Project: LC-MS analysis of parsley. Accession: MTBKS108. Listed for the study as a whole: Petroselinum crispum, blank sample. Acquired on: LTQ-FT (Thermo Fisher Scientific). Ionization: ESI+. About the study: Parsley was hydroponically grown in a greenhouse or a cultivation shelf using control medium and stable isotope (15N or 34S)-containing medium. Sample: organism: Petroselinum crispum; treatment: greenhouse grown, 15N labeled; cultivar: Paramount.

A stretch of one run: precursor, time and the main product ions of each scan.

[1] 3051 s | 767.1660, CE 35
m/z 258.0690 : 10 / 287.0659 : 6 / 301.0752 : 98 / 302.2402 : 100 / 464.0173 : 5 / 520.1445 : 11 / 549.0878 : 30 / 550.1326 : 85 / 635.1938 : 6 / 636.1041 : 24 / 682.1187 : 18 / 724.2006 : 5 / 749.5701 : 4 / 750.2601 : 6

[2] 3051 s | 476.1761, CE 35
m/z 164.9593 : 10 / 193.2010 : 100 / 271.1858 : 22 / 282.1982 : 9 / 320.9465 : 10 / 394.7125 : 12 / 404.9400 : 7 / 413.1353 : 7 / 433.2334 : 8 / 434.8795 : 8 / 441.1877 : 13 / 449.2550 : 12 / 458.8933 : 43 / 462.3178 : 11

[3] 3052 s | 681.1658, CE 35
m/z 258.0247 : 3 / 286.0673 : 9 / 301.0769 : 100 / 463.0804 : 5 / 505.1794 : 3 / 549.0578 : 48 / 595.0110 : 6

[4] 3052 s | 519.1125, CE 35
m/z 271.0692 : 97 / 272.0739 : 77 / 273.0681 : 100 / 433.0199 : 5 / 434.1802 : 9 / 435.0859 : 37 / 477.1599 : 7 / 503.0579 : 6

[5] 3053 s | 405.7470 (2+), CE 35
m/z 204.0901 : 11 / 207.0081 : 8 / 285.0261 : 30 / 296.8179 : 27 / 303.0971 : 23 / 319.3540 : 12 / 343.3006 : 9 / 347.1893 : 11 / 375.1944 : 11 / 378.3140 : 11 / 387.1268 : 100 / 388.1152 : 10 / 490.5091 : 12 / 534.3782 : 9

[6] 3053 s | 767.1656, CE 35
m/z 258.0605 : 10 / 259.1320 : 5 / 286.0306 : 5 / 287.1023 : 6 / 301.0823 : 100 / 302.1720 : 94 / 464.0978 : 4 / 520.1990 : 8 / 549.0714 : 29 / 550.0574 : 69 / 635.2907 : 8 / 636.1516 : 19 / 682.1006 : 15 / 750.1846 : 4

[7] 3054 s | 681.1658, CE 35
m/z 258.0267 : 2 / 286.1129 : 10 / 301.1227 : 100 / 433.2054 : 2 / 463.0191 : 5 / 505.1816 : 3 / 549.1384 : 49 / 595.1690 : 5

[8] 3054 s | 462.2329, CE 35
m/z 133.0503 : 10 / 146.9176 : 14 / 151.0453 : 30 / 175.0336 : 12 / 217.0863 : 30 / 229.0689 : 11 / 247.1244 : 10 / 265.2016 : 100 / 283.1275 : 81 / 381.2864 : 14 / 404.3130 : 11 / 408.9378 : 61 / 444.0650 : 60 / 444.8553 : 19

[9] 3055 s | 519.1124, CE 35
m/z 271.1501 : 94 / 272.0755 : 71 / 273.0915 : 100 / 433.0876 : 4 / 434.0673 : 5 / 435.0795 : 21 / 477.0843 : 4 / 503.0949 : 5

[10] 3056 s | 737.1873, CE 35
m/z 271.0039 : 100 / 433.1504 : 5 / 475.1547 : 2 / 489.1827 : 4 / 519.0634 : 79 / 605.1166 : 35 / 651.0741 : 7

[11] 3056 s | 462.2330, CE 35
m/z 133.1476 : 14 / 151.1010 : 36 / 173.1081 : 11 / 174.9363 : 18 / 198.9701 : 12 / 216.8170 : 10 / 247.2863 : 30 / 265.1390 : 100 / 277.2144 : 11 / 283.0547 : 96 / 295.0960 : 32 / 405.1841 : 11 / 408.9832 : 52 / 444.3416 : 45

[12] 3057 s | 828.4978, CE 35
m/z 235.0322 : 10 / 271.1138 : 7 / 278.7681 : 13 / 279.9555 : 7 / 301.1507 : 14 / 322.9562 : 10 / 367.0759 : 15 / 367.9422 : 7 / 499.0017 : 7 / 587.3813 : 13 / 675.9106 : 17 / 793.2773 : 25 / 794.1333 : 100 / 811.3887 : 16

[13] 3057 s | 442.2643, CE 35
m/z 146.9124 : 3 / 177.1407 : 2 / 191.0209 : 6 / 234.9776 : 11 / 279.0116 : 8 / 291.1586 : 2 / 295.0593 : 2 / 323.0455 : 5 / 367.0892 : 6 / 379.1925 : 3 / 398.2736 : 3 / 425.2218 : 100

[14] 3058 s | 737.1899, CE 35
m/z 271.0506 : 100 / 433.0634 : 8 / 475.1862 : 3 / 489.1782 : 4 / 519.1350 : 93 / 604.9904 : 21 / 651.1000 : 6 / 719.1011 : 2

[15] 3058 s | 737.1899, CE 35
m/z 271.0228 : 100 / 272.1932 : 31 / 433.0699 : 6 / 434.1727 : 4 / 475.1270 : 4 / 476.1863 : 2 / 489.1335 : 4 / 490.2951 : 3 / 519.0715 : 91 / 520.1222 : 50 / 605.1202 : 13 / 606.1592 : 12 / 651.0914 : 6 / 652.1391 : 4

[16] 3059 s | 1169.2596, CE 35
m/z 522.0951 : 35 / 707.2176 : 100 / 717.4548 : 73 / 839.2876 : 49 / 988.8583 : 34 / 1114.1400 : 34

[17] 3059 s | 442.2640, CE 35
m/z 146.9956 : 2 / 190.9611 : 4 / 234.9757 : 8 / 279.0119 : 6 / 294.9667 : 2 / 323.1524 : 5 / 367.0277 : 5 / 379.1713 : 3 / 425.1512 : 100

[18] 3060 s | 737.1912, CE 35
m/z 271.0664 : 100 / 272.0543 : 41 / 433.0895 : 7 / 434.0979 : 4 / 475.2106 : 4 / 476.1713 : 3 / 489.2085 : 5 / 490.2439 : 5 / 519.0458 : 87 / 520.1187 : 76 / 605.1121 : 7 / 606.1065 : 9 / 651.0768 : 4 / 652.1797 : 5

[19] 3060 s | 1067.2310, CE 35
m/z 633.3267 : 26 / 728.3928 : 26 / 735.3486 : 18 / 779.5608 : 23 / 847.3239 : 33 / 891.1523 : 58 / 902.9657 : 17 / 905.0591 : 19 / 905.8278 : 100 / 935.0060 : 28 / 985.5531 : 39 / 1023.3270 : 22 / 1035.2806 : 27 / 1049.5361 : 29

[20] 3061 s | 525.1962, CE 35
m/z 174.9622 : 14 / 277.1971 : 52 / 301.2121 : 17 / 323.1996 : 16 / 393.2056 : 42 / 415.0217 : 20 / 437.5239 : 15 / 439.1763 : 34 / 444.1221 : 15 / 455.3602 : 13 / 467.3821 : 34 / 481.0782 : 69 / 507.2877 : 100 / 516.5213 : 16

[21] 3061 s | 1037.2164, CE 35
m/z 333.1962 : 76 / 437.2218 : 55 / 450.8450 : 88 / 566.3835 : 67 / 688.3625 : 40 / 711.1837 : 29 / 788.9225 : 100 / 874.4684 : 72 / 903.3356 : 62 / 905.8232 : 63 / 951.6057 : 48 / 986.7483 : 29 / 1005.2244 : 77 / 1018.9845 : 90

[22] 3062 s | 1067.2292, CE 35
m/z 466.4745 : 80 / 475.2918 : 89 / 549.6533 : 32 / 650.5089 : 81 / 742.8509 : 54 / 806.4194 : 49 / 834.5470 : 50 / 847.6797 : 100 / 867.2909 : 34 / 891.3601 : 49 / 1022.6074 : 84

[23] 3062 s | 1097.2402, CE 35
m/z 417.3905 : 20 / 723.1790 : 22 / 733.5916 : 15 / 801.3191 : 28 / 877.6497 : 35 / 905.1521 : 24 / 921.0586 : 14 / 921.7183 : 25 / 923.3459 : 25 / 1053.4064 : 100 / 1060.1438 : 13 / 1061.3088 : 34 / 1065.4373 : 35 / 1079.2408 : 81

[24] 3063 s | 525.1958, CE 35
m/z 277.1255 : 25 / 316.0797 : 9 / 326.3032 : 8 / 421.3070 : 11 / 435.3722 : 11 / 467.1630 : 25 / 475.2758 : 11 / 481.2001 : 100 / 485.6885 : 14 / 493.1763 : 17 / 497.2267 : 9 / 506.2570 : 14 / 507.2653 : 43 / 510.2809 : 18

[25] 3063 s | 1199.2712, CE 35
m/z 651.7666 : 83 / 803.3304 : 100 / 804.4084 : 63 / 947.2333 : 94 / 1021.1237 : 59 / 1149.6531 : 49 / 1163.2225 : 54

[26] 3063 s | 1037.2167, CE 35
m/z 410.7921 : 30 / 429.4920 : 44 / 447.2366 : 48 / 489.9886 : 22 / 527.2719 : 31 / 708.0814 : 27 / 860.1449 : 25 / 906.5059 : 100 / 914.1283 : 39 / 965.3079 : 61 / 974.9917 : 31 / 1001.4553 : 38 / 1018.5258 : 65 / 1019.2593 : 62

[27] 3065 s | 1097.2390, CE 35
m/z 342.0885 : 12 / 475.5369 : 10 / 477.5850 : 10 / 735.2036 : 10 / 765.2031 : 18 / 849.5957 : 16 / 883.9631 : 10 / 921.3248 : 26 / 935.3158 : 16 / 964.9755 : 10 / 1039.8507 : 19 / 1053.4049 : 100 / 1079.4415 : 7 / 1081.6765 : 35

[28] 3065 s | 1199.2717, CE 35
m/z 395.0285 : 43 / 475.3278 : 76 / 542.0707 : 50 / 714.2895 : 43 / 1000.4413 : 47 / 1061.3016 : 29 / 1180.7947 : 100

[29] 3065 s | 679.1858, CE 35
m/z 271.1467 : 46 / 374.9029 : 8 / 395.0588 : 14 / 503.3586 : 9 / 517.1061 : 9 / 547.0453 : 15 / 570.8382 : 12 / 592.8428 : 7 / 603.4631 : 9 / 629.3885 : 15 / 635.2419 : 10 / 647.2147 : 21 / 651.4279 : 12 / 661.3168 : 100

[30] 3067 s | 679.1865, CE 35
m/z 271.0793 : 77 / 301.1626 : 10 / 395.1646 : 26 / 502.8068 : 19 / 519.2606 : 11 / 547.1691 : 11 / 571.1938 : 18 / 617.3149 : 10 / 629.2827 : 20 / 642.5430 : 9 / 647.0926 : 42 / 651.2769 : 29 / 661.2287 : 100 / 663.1240 : 16

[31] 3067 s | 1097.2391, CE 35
m/z 735.0388 : 19 / 773.4675 : 15 / 787.9445 : 16 / 904.3632 : 28 / 917.2360 : 55 / 921.4520 : 14 / 922.3019 : 100 / 941.5940 : 18 / 967.3925 : 31 / 981.0217 : 15 / 1043.5347 : 25 / 1054.0746 : 38 / 1079.3438 : 99 / 1080.2681 : 22

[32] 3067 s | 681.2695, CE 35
m/z 286.0646 : 10 / 301.0350 : 100 / 463.0869 : 4 / 505.1561 : 4 / 549.0250 : 49 / 594.9851 : 7 / 663.1724 : 3

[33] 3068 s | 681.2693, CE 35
m/z 258.0641 : 2 / 286.0644 : 8 / 301.0806 : 100 / 433.2766 : 2 / 463.1331 : 5 / 505.0015 : 3 / 549.0443 : 48 / 595.0814 : 6 / 663.1464 : 4

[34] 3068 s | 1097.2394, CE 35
m/z 569.0313 : 57 / 645.5868 : 37 / 836.4642 : 31 / 877.4077 : 55 / 878.3005 : 22 / 881.6757 : 100 / 886.7249 : 51 / 918.1149 : 21 / 921.4972 : 20 / 935.3484 : 44 / 1043.3694 : 36 / 1054.5474 : 64 / 1061.4573 : 36 / 1079.3618 : 25

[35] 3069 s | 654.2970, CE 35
m/z 271.0504 : 55 / 272.0660 : 63 / 273.1124 : 31 / 274.1414 : 21 / 306.8600 : 19 / 447.1887 : 19 / 464.8682 : 38 / 468.2499 : 34 / 482.8397 : 100 / 512.0593 : 18 / 521.0643 : 17 / 522.1940 : 60 / 622.0795 : 43 / 636.1764 : 21

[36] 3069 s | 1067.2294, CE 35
m/z 439.4989 : 19 / 520.2275 : 31 / 596.1508 : 48 / 615.5284 : 22 / 679.3110 : 19 / 725.2092 : 26 / 892.3915 : 100 / 906.6343 : 26 / 918.3617 : 57 / 919.4896 : 29 / 959.4545 : 42 / 980.9944 : 48 / 1023.6143 : 57 / 1049.2649 : 72

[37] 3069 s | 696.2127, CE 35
m/z 301.1560 : 42 / 302.2122 : 30 / 395.0543 : 23 / 463.0353 : 19 / 463.9974 : 15 / 502.6691 : 41 / 570.6559 : 44 / 571.3546 : 31 / 659.4831 : 14 / 660.7026 : 15 / 663.6497 : 15 / 677.4384 : 57 / 678.1866 : 65 / 678.8907 : 100

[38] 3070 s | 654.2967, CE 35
m/z 271.0888 : 43 / 272.0780 : 43 / 273.0333 : 23 / 306.9851 : 26 / 323.0795 : 17 / 446.9915 : 35 / 465.0673 : 38 / 467.3294 : 18 / 468.3342 : 32 / 482.9120 : 100 / 521.2511 : 17 / 522.1567 : 39 / 622.0944 : 38 / 636.2213 : 19

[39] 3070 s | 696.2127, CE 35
m/z 301.0294 : 25 / 302.1084 : 21 / 303.3607 : 10 / 321.2878 : 10 / 464.2295 : 15 / 502.8686 : 17 / 570.7117 : 59 / 571.3613 : 25 / 646.2588 : 9 / 659.1072 : 13 / 660.2632 : 18 / 664.4047 : 17 / 677.3758 : 20 / 678.4616 : 100

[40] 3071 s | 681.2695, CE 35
m/z 258.0998 : 4 / 286.0666 : 9 / 287.1096 : 7 / 301.1353 : 100 / 302.1246 : 100 / 434.2174 : 4 / 464.1654 : 5 / 506.1838 : 7 / 532.0617 : 4 / 549.2366 : 18 / 550.2109 : 73 / 595.2549 : 3 / 596.1315 : 12 / 664.1989 : 4

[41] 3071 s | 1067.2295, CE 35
m/z 482.2447 : 23 / 682.4461 : 54 / 805.5168 : 50 / 819.0890 : 25 / 882.3857 : 23 / 891.1646 : 81 / 892.2544 : 100 / 901.1454 : 45 / 909.6062 : 40 / 1024.2476 : 27

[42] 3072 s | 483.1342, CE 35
m/z 270.9494 : 12 / 289.0968 : 6 / 308.1663 : 38 / 317.2686 : 7 / 320.9916 : 16 / 345.6651 : 8 / 353.2660 : 11 / 356.8430 : 8 / 395.4442 : 7 / 419.1451 : 14 / 437.1117 : 9 / 439.1001 : 24 / 447.1596 : 10 / 465.1067 : 100

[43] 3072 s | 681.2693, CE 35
m/z 286.0892 : 10 / 287.0237 : 6 / 301.0852 : 91 / 302.0538 : 100 / 434.1957 : 2 / 463.1434 : 3 / 464.1845 : 5 / 506.1817 : 6 / 532.1263 : 4 / 549.0313 : 14 / 550.1314 : 77 / 596.1684 : 13 / 638.3856 : 2 / 664.2603 : 6

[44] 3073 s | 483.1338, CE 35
m/z 289.1093 : 35 / 308.1229 : 29 / 313.2775 : 10 / 327.1357 : 10 / 379.1952 : 8 / 397.3094 : 11 / 411.1162 : 10 / 423.1638 : 13 / 437.0833 : 25 / 447.3726 : 52 / 453.3361 : 14 / 455.0845 : 20 / 465.1720 : 100 / 468.2202 : 10

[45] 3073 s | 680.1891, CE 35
m/z 271.0535 : 34 / 271.9573 : 30 / 395.1516 : 24 / 503.4504 : 19 / 517.3453 : 19 / 550.4987 : 19 / 572.1044 : 18 / 599.1915 : 22 / 630.4453 : 17 / 647.2953 : 22 / 648.1888 : 41 / 649.3942 : 15 / 661.5411 : 22 / 662.3266 : 100

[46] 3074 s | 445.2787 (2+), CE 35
m/z 135.0853 : 7 / 160.9314 : 6 / 205.2457 : 5 / 231.0207 : 7 / 303.4916 : 5 / 355.2994 : 5 / 399.2763 : 8 / 413.2899 : 5 / 416.6393 : 5 / 418.3793 : 4 / 427.5775 : 100 / 429.8834 : 7 / 436.3786 : 5 / 682.2686 : 4

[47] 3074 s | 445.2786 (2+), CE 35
m/z 271.2491 : 4 / 283.3577 : 7 / 309.7307 : 4 / 318.9594 : 5 / 324.6104 : 4 / 357.1194 : 7 / 372.0521 : 5 / 385.1978 : 6 / 403.0733 : 11 / 409.0929 : 4 / 413.3380 : 8 / 417.2293 : 8 / 427.4682 : 100 / 582.2629 : 4

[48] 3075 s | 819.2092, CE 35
m/z 271.0263 : 43 / 313.0116 : 2 / 433.1469 : 7 / 519.0895 : 100 / 553.2792 : 5 / 571.1211 : 14 / 801.1069 : 3

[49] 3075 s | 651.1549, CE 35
m/z 271.0728 : 100 / 272.0959 : 78 / 273.0240 : 62 / 405.0858 : 4 / 435.2028 : 7 / 467.2900 : 9 / 477.2148 : 7 / 519.1376 : 18 / 520.3289 : 35 / 521.1811 : 91 / 567.1810 : 11 / 609.3485 : 11 / 621.1152 : 8 / 635.1533 : 20

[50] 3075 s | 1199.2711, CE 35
m/z 414.1170 : 99 / 602.5709 : 63 / 641.3431 : 100 / 724.3884 : 67 / 1043.5181 : 90 / 1156.2474 : 76 / 1182.2609 : 99

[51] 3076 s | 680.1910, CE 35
m/z 271.0810 : 7 / 272.1647 : 12 / 503.2374 : 11 / 590.5067 : 11 / 630.1193 : 11 / 636.6415 : 9 / 644.1521 : 17 / 647.3437 : 23 / 648.3572 : 33 / 650.0255 : 15 / 651.0782 : 10 / 655.2220 : 10 / 661.1738 : 38 / 662.3260 : 100

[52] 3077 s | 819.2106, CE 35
m/z 271.0481 : 41 / 433.1342 : 5 / 475.2286 : 2 / 519.1082 : 100 / 553.2007 : 4 / 571.2132 : 13 / 801.2272 : 3

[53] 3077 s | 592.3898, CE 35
m/z 276.1502 : 9 / 278.7734 : 15 / 343.8639 : 10 / 456.2000 : 15 / 490.2711 : 19 / 503.7927 : 17 / 529.4799 : 19 / 530.8644 : 9 / 548.1232 : 14 / 556.4811 : 9 / 560.0053 : 35 / 563.9202 : 25 / 574.4543 : 91 / 575.2393 : 100

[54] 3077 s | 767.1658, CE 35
m/z 229.1222 : 2 / 258.0422 : 4 / 286.1260 : 3 / 301.1655 : 88 / 433.1640 : 4 / 549.0349 : 22 / 591.0684 : 9 / 635.0642 : 100 / 681.0708 : 9 / 748.4082 : 3 / 749.1539 : 3

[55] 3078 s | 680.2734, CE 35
m/z 271.1186 : 5 / 272.0946 : 7 / 395.0052 : 7 / 396.2640 : 4 / 570.9033 : 4 / 591.9833 : 4 / 602.0584 : 4 / 630.3452 : 13 / 642.9507 : 4 / 644.2714 : 8 / 648.2181 : 26 / 650.1611 : 15 / 662.0676 : 100 / 662.8915 : 6

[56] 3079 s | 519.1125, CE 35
m/z 271.0522 : 100 / 433.0892 : 6

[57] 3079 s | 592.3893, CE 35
m/z 190.9983 : 29 / 264.9946 : 19 / 308.9132 : 34 / 323.2159 : 17 / 332.9800 : 16 / 365.7566 : 24 / 366.7795 : 35 / 398.2597 : 13 / 411.2841 : 27 / 532.5742 : 13 / 548.3380 : 14 / 564.5226 : 23 / 575.1512 : 100 / 577.7744 : 24

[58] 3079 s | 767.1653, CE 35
m/z 258.0950 : 5 / 301.0551 : 76 / 433.2584 : 2 / 549.0195 : 23 / 591.1694 : 6 / 635.0562 : 100 / 681.0891 : 9 / 722.9307 : 2 / 749.0091 : 6

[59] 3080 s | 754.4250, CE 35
m/z 233.0344 : 16 / 234.8531 : 21 / 277.0790 : 18 / 295.1477 : 24 / 321.1329 : 77 / 323.0284 : 18 / 365.1075 : 100 / 409.3011 : 68 / 425.0494 : 23 / 453.0846 : 49 / 468.9160 : 15 / 591.2678 : 22 / 592.4446 : 61 / 736.2318 : 42

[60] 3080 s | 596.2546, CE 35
m/z 230.8650 : 34 / 265.0176 : 14 / 301.1408 : 18 / 302.1809 : 34 / 389.1052 : 37 / 406.7653 : 100 / 424.9337 : 22 / 460.1996 : 24 / 464.2920 : 23 / 552.5714 : 15 / 560.7331 : 19 / 568.2432 : 14 / 578.0778 : 54 / 581.9141 : 18

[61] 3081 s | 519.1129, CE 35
m/z 271.0488 : 100 / 433.0943 : 9

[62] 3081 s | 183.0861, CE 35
m/z 68.9733 : 3 / 99.0187 : 2 / 110.9883 : 3 / 122.9449 : 3 / 129.0257 : 11 / 141.9397 : 3 / 146.8959 : 56 / 165.0395 : 100

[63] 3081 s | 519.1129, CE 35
m/z 271.0397 : 66 / 272.0790 : 100 / 433.2305 : 3 / 434.1317 : 11 / 476.0368 : 3

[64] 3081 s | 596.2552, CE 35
m/z 231.0529 : 67 / 296.2547 : 40 / 301.0818 : 46 / 302.0540 : 81 / 367.1049 : 66 / 388.9867 : 58 / 416.0176 : 36 / 424.3860 : 65 / 460.2591 : 32 / 463.7197 : 56 / 550.2839 : 39 / 552.1464 : 36 / 566.4413 : 100 / 586.9872 : 43

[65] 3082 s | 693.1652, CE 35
m/z 271.1508 : 100 / 432.9961 : 8 / 445.1512 : 7 / 475.1189 : 4 / 519.1072 : 60 / 561.1140 : 7 / 607.1780 : 8 / 657.0947 : 3 / 660.9317 : 2 / 674.5422 : 2 / 675.2808 : 3

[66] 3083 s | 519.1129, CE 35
m/z 271.0674 : 63 / 272.0270 : 100 / 433.0536 : 3 / 434.1173 : 12 / 476.2013 : 3 / 502.1635 : 2

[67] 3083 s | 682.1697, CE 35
m/z 286.0440 : 12 / 287.1067 : 5 / 301.0411 : 100 / 302.1560 : 46 / 433.1529 : 3 / 463.0577 : 5 / 464.1520 : 3 / 505.0508 : 3 / 506.1677 : 2 / 549.0663 : 43 / 550.1597 : 36 / 595.0105 : 7 / 596.0032 : 6 / 663.1422 : 4

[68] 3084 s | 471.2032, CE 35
m/z 305.1106 : 100 / 453.3023 : 2

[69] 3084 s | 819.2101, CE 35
m/z 271.1203 : 39 / 272.1661 : 23 / 432.9060 : 2 / 434.0682 : 7 / 519.0599 : 59 / 520.1666 : 100 / 536.2949 : 3 / 554.1558 : 5 / 562.0535 : 3 / 571.1360 : 4 / 572.2522 : 16 / 734.0423 : 3 / 801.4420 : 2 / 802.1868 : 4

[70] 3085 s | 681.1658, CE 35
m/z 258.0889 : 2 / 286.0767 : 7 / 287.1082 : 3 / 301.1241 : 100 / 302.1161 : 33 / 433.1423 : 2 / 463.0806 : 3 / 505.0920 : 3 / 549.1023 : 44 / 550.0750 : 25 / 595.0368 : 5 / 596.0873 : 4

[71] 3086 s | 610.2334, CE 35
m/z 230.9552 : 5 / 290.8350 : 9 / 309.1716 : 100 / 327.3078 : 4 / 345.0207 : 14 / 521.2044 : 20 / 538.3395 : 11 / 539.1462 : 37 / 555.9626 : 7 / 556.9140 : 45 / 574.5432 : 6 / 575.1861 : 16 / 592.1054 : 8 / 592.8749 : 6

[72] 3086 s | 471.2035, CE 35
m/z 305.1611 : 100

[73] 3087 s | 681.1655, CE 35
m/z 286.1929 : 11 / 301.0428 : 100 / 433.2159 : 2 / 463.0468 : 6 / 505.0563 : 3 / 549.0870 : 50 / 595.0523 : 6

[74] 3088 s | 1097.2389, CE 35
m/z 486.9505 : 71 / 517.3384 : 52 / 559.5705 : 48 / 599.4061 : 99 / 649.3674 : 70 / 697.4377 : 100 / 923.7086 : 40 / 969.0066 : 43 / 982.1664 : 39 / 1035.6626 : 76 / 1055.7075 : 77 / 1057.0356 : 68 / 1066.5801 : 43 / 1080.2079 : 46

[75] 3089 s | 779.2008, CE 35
m/z 271.0422 : 93 / 433.0175 : 10 / 475.1602 : 3 / 501.2310 : 2 / 519.0876 : 100 / 531.2155 : 6 / 693.0776 : 4 / 760.8387 : 2

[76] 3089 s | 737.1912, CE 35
m/z 271.0533 : 100 / 433.0945 : 2 / 489.2505 : 7 / 519.0756 : 70 / 605.0481 : 15 / 651.1744 : 5 / 718.9597 : 3

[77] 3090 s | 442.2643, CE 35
m/z 161.1039 : 10 / 204.9524 : 15 / 277.0393 : 11 / 278.9446 : 9 / 280.1180 : 11 / 289.0495 : 10 / 292.7835 : 15 / 294.7028 : 26 / 295.3204 : 29 / 355.8984 : 10 / 397.3851 : 9 / 398.2968 : 65 / 424.4734 : 100 / 425.2933 : 62

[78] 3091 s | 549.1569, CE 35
m/z 255.1973 : 2 / 301.0962 : 100 / 463.0661 : 23 / 505.0986 : 5 / 531.1047 : 3

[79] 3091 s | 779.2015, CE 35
m/z 271.0475 : 96 / 313.1823 : 2 / 433.0650 : 10 / 475.0278 : 5 / 519.0917 : 100 / 531.2151 : 6 / 692.9930 : 4

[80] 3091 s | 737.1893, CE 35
m/z 271.1479 : 100 / 433.1436 : 5 / 489.1349 : 7 / 519.0156 : 65 / 605.1663 : 22 / 651.0814 : 6 / 719.3065 : 2

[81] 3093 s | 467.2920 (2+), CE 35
m/z 201.1714 : 28 / 305.1004 : 11 / 333.3556 : 12 / 340.7711 : 10 / 390.4834 : 11 / 411.0764 : 10 / 421.1541 : 12 / 423.0988 : 26 / 425.1830 : 13 / 436.2299 : 12 / 448.8078 : 10 / 449.4676 : 100 / 450.4298 : 14 / 458.0681 : 11

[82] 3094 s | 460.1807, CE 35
m/z 191.1444 : 11 / 195.0530 : 88 / 219.0903 : 100 / 236.9902 : 9 / 261.0359 : 78 / 285.2191 : 12 / 303.0783 : 49 / 389.1020 : 13 / 406.4970 : 16 / 407.1027 : 71 / 424.4566 : 7 / 425.0810 : 20 / 442.1940 : 21 / 442.9539 : 20

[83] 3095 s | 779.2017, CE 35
m/z 271.0225 : 88 / 272.0605 : 63 / 433.0123 : 5 / 434.1519 : 10 / 475.0366 : 3 / 476.1181 : 3 / 519.1033 : 53 / 520.1738 : 100 / 532.1505 : 6 / 617.2072 : 5 / 694.1403 : 3 / 762.1742 : 8

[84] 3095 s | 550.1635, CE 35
m/z 301.1688 : 100 / 302.1541 : 10 / 463.1101 : 22 / 464.1060 : 3 / 505.0375 : 4 / 531.0263 : 2

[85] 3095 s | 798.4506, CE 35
m/z 235.1201 : 41 / 279.0412 : 20 / 321.0636 : 31 / 323.1130 : 26 / 365.1578 : 62 / 366.9201 : 17 / 408.9729 : 100 / 411.0098 : 31 / 424.8348 : 9 / 453.0835 : 82 / 497.0948 : 89 / 541.2534 : 65 / 779.3412 : 9 / 780.2032 : 66

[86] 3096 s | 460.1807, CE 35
m/z 167.0090 : 8 / 191.1005 : 7 / 195.0893 : 87 / 219.0783 : 100 / 237.0734 : 10 / 261.0284 : 76 / 285.0518 : 8 / 303.1074 : 42 / 388.9455 : 14 / 406.3961 : 10 / 407.0766 : 89 / 424.9395 : 18 / 441.9538 : 10 / 442.9016 : 26

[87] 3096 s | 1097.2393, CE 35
m/z 459.4063 : 23 / 705.4708 : 29 / 885.1770 : 36 / 921.3861 : 46 / 925.6860 : 17 / 933.1011 : 28 / 947.3926 : 31 / 949.3574 : 18 / 999.8173 : 58 / 1023.7926 : 23 / 1025.4733 : 16 / 1039.7535 : 49 / 1046.6464 : 69 / 1079.4125 : 100

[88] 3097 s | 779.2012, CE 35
m/z 271.0990 : 74 / 272.1002 : 53 / 433.0095 : 5 / 434.1980 : 8 / 519.0430 : 50 / 520.1969 : 100 / 532.1769 : 4 / 574.4006 : 3 / 617.3560 : 9 / 618.3177 : 4 / 694.1752 : 4 / 735.3815 : 3 / 736.3207 : 3 / 762.2940 : 9

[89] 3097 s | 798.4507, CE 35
m/z 235.0688 : 14 / 278.9943 : 24 / 320.9326 : 28 / 322.8427 : 25 / 365.0260 : 66 / 367.0605 : 21 / 409.0588 : 100 / 425.0552 : 13 / 452.4286 : 14 / 453.1916 : 80 / 497.1042 : 85 / 541.3398 : 26 / 779.9097 : 30 / 780.5323 : 43

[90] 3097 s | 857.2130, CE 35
m/z 271.1345 : 72 / 313.1635 : 2 / 321.0807 : 6 / 323.1734 : 4 / 433.1030 : 7 / 475.2397 : 2 / 519.1478 : 100 / 587.0118 : 2 / 609.2333 : 4 / 651.2083 : 7 / 703.1276 : 4 / 839.1455 : 2

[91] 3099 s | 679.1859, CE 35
m/z 271.0284 : 100 / 287.1740 : 3 / 375.2349 : 3 / 519.0772 : 5 / 593.0717 : 13 / 603.2057 : 4 / 635.0812 : 3 / 643.0330 : 2 / 647.1989 : 7 / 661.1529 : 27
